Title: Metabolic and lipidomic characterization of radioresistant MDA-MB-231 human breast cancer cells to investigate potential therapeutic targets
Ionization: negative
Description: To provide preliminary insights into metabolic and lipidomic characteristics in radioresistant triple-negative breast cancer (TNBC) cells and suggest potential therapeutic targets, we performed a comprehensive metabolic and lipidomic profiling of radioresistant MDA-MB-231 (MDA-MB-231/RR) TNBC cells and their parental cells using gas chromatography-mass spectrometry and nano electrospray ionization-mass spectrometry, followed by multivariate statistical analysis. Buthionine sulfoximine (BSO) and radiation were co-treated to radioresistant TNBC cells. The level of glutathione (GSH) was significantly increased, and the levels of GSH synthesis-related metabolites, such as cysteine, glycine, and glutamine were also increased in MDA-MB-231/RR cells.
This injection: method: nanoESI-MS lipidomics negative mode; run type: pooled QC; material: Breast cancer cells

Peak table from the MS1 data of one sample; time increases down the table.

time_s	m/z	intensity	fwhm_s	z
33	1037.5	2.9e3	26	-
33	784.9	5.7e3	9	-
33	534.1	3.9e3	4	-
33	615.2	3.7e3	4	-
33	835.6	5.7e3	8	-
33	775.6	4.0e3	2	-
33	1038.6	3.6e3	5	-
33	549.1	3.3e3	4	-
33	1088.5	3.0e3	1	1
33	1088.8	2.7e3	7	1
33	789.3	6.4e3	10	-
33	567.0	4.8e3	9	-
33	819.4	4.1e3	5	1
33	810.1	4.1e3	3	-
33	593.4	3.4e3	1	-
33	641.1	3.2e3	15	-
33	641.3	3.1e3	2	-
33	625.9	3.1e3	4	-
33	624.0	3.1e3	7	-
33	774.7	3.0e3	2	-
33	1012.5	3.0e3	7	-
34	599.6	3.6e3	7	-
34	510.0	3.2e3	5	-
34	642.1	3.0e3	8	-
34	889.5	2.9e3	4	1
34	816.5	2.8e3	4	-
34	808.6	6.9e3	17	-
34	588.0	5.6e3	11	-
34	589.3	4.3e3	7	-
34	557.9	4.2e3	11	-
34	576.2	4.1e3	1	-
34	533.1	3.8e3	3	-
34	817.9	3.2e3	2	-
34	617.4	2.9e3	2	-
34	1040.6	4.3e3	11	-
34	746.5	3.4e3	7	-
34	598.3	3.3e3	11	-
34	634.0	3.1e3	6	-
34	569.0	2.9e3	5	-
34	633.1	3.7e3	8	-
34	1037.5	2.9e3	3	-
34	1085.1	2.8e3	5	-
34	578.1	6.3e3	9	-
34	556.9	4.9e3	7	-
34	888.5	3.3e3	2	-
34	1037.4	3.2e3	3	-
34	720.5	3.0e3	3	-
34	749.7	2.8e3	3	-
34	582.7	7.0e3	7	-
34	567.3	5.6e3	6	-
34	537.8	5.3e3	5	-
34	818.4	5.3e3	2	-
34	607.6	4.3e3	7	-
34	549.9	3.9e3	3	-
34	810.7	3.7e3	3	-
34	633.2	3.2e3	6	-
34	718.6	6.3e3	10	1
34	805.8	4.0e3	3	-
34	592.6	3.9e3	2	-
34	533.3	3.1e3	1	-
35	595.1	7.1e3	8	-
35	534.2	4.7e3	3	-
35	833.5	3.6e3	10	-
35	1064.8	3.2e3	1	-
35	511.2	6.3e3	9	-
35	750.6	4.2e3	6	-
35	632.0	4.0e3	7	-
35	556.5	3.8e3	4	-
35	861.6	3.8e3	8	-
35	552.2	3.7e3	7	-
35	631.0	3.7e3	8	-
35	639.9	3.4e3	3	-
35	1037.6	3.4e3	5	-
35	790.9	3.0e3	3	1
35	783.7	5.1e3	10	-
35	836.5	4.8e3	7	-
35	591.1	3.9e3	7	-
35	833.1	2.9e3	2	-
35	609.2	6.7e3	2	-
35	886.6	5.9e3	3	-
35	509.3	4.7e3	2	-
35	630.5	3.8e3	19	-
35	791.4	3.2e3	7	-
35	1069.3	3.1e3	6	-
35	656.1	2.9e3	11	-
35	812.4	2.8e3	14	-
35	560.2	4.8e3	6	-
35	750.6	4.1e3	3	-
35	598.1	3.5e3	2	-
35	864.5	3.3e3	2	-
35	863.3	3.0e3	2	-
35	617.0	3.7e3	5	-
35	552.4	3.4e3	2	-
35	883.6	2.8e3	5	-
35	509.0	6.6e3	7	-
35	581.9	4.2e3	2	-
35	580.5	3.8e3	3	-
35	510.2	3.6e3	21	-
35	622.1	2.7e3	6	-
35	539.3	5.9e3	3	-
35	614.1	5.3e3	12	-
35	863.8	4.3e3	1	-
35	758.6	3.7e3	1	-
35	1067.5	3.5e3	7	-
35	1063.9	3.5e3	7	-
35	1042.7	3.4e3	14	-
35	551.4	3.1e3	4	-
35	1061.5	2.9e3	10	1
36	596.3	7.2e3	8	-
36	640.0	4.3e3	3	-
36	719.7	4.0e3	2	-
36	606.3	3.6e3	3	-
36	721.5	3.0e3	3	-
36	510.6	3.0e3	3	-
36	831.0	3.0e3	4	-
36	534.2	4.7e3	14	-
36	833.7	4.1e3	6	1
36	1040.1	3.8e3	12	-
36	549.2	3.7e3	6	-
36	630.0	3.4e3	3	-
36	581.7	3.4e3	3	-
36	608.5	6.7e3	2	-
36	761.1	6.4e3	8	-
36	559.9	5.5e3	15	-
36	618.0	3.9e3	12	-
36	591.1	3.6e3	1	-
36	745.6	2.7e3	12	-
36	583.8	7.0e3	4	-
36	593.7	6.1e3	1	-
36	1066.4	3.8e3	3	-
36	1064.6	3.5e3	10	-
36	638.3	2.7e3	3	-
36	887.6	6.8e3	4	-
36	613.6	4.1e3	11	-
36	861.8	4.1e3	1	-
36	1014.7	3.3e3	7	1
36	599.0	3.1e3	5	-
36	598.3	4.4e3	2	-
36	579.1	3.7e3	5	-
36	632.8	3.6e3	2	-
36	1038.4	3.2e3	19	-
36	913.6	2.8e3	5	-
36	595.1	6.4e3	12	-
36	576.2	4.8e3	2	-
36	722.6	4.1e3	11	-
36	1087.8	3.1e3	1	-
36	616.1	7.3e3	9	-
36	550.2	5.3e3	6	-
36	511.0	5.2e3	10	-
36	577.7	4.7e3	7	-
36	551.1	4.4e3	6	-
36	746.5	4.0e3	8	-
36	838.4	3.1e3	16	-
37	595.1	7.0e3	5	-
37	818.4	5.9e3	5	-
37	808.1	5.4e3	1	-
37	533.6	3.3e3	1	-
37	1060.6	2.7e3	5	-
37	539.1	6.8e3	12	1
37	789.6	6.1e3	4	-
37	808.9	5.3e3	4	-
37	831.8	3.9e3	22	-
37	632.9	3.7e3	2	-
37	618.3	3.4e3	2	-
37	615.6	4.4e3	3	-
37	888.6	4.3e3	10	-
37	806.7	4.1e3	4	-
37	597.9	3.1e3	3	-
37	1088.6	3.0e3	6	-
37	600.8	2.8e3	7	-
37	612.8	5.0e3	12	-
37	831.2	3.5e3	5	-
37	814.6	2.9e3	6	-
37	1085.6	2.7e3	10	-
37	576.1	4.5e3	9	-
37	836.5	4.3e3	4	-
37	809.6	4.1e3	5	-
37	510.1	4.1e3	12	-
37	819.5	4.1e3	5	-
37	593.6	3.8e3	2	-
37	865.5	3.0e3	2	1
37	609.0	6.9e3	2	-
37	580.1	5.7e3	6	-
37	538.7	4.1e3	2	-
37	862.6	3.5e3	7	-
37	791.3	3.3e3	2	-
37	507.2	2.8e3	5	-
37	588.2	4.5e3	5	-
37	590.4	4.2e3	1	-
37	1064.5	3.6e3	23	-
37	835.6	5.7e3	6	1
37	784.4	4.4e3	1	-
37	577.0	3.3e3	12	-
38	818.5	5.8e3	6	-
38	774.5	4.0e3	6	-
38	626.1	3.9e3	2	1
38	552.4	3.1e3	1	-
38	766.6	3.0e3	10	-
38	748.6	6.1e3	6	1
38	615.7	5.1e3	1	-
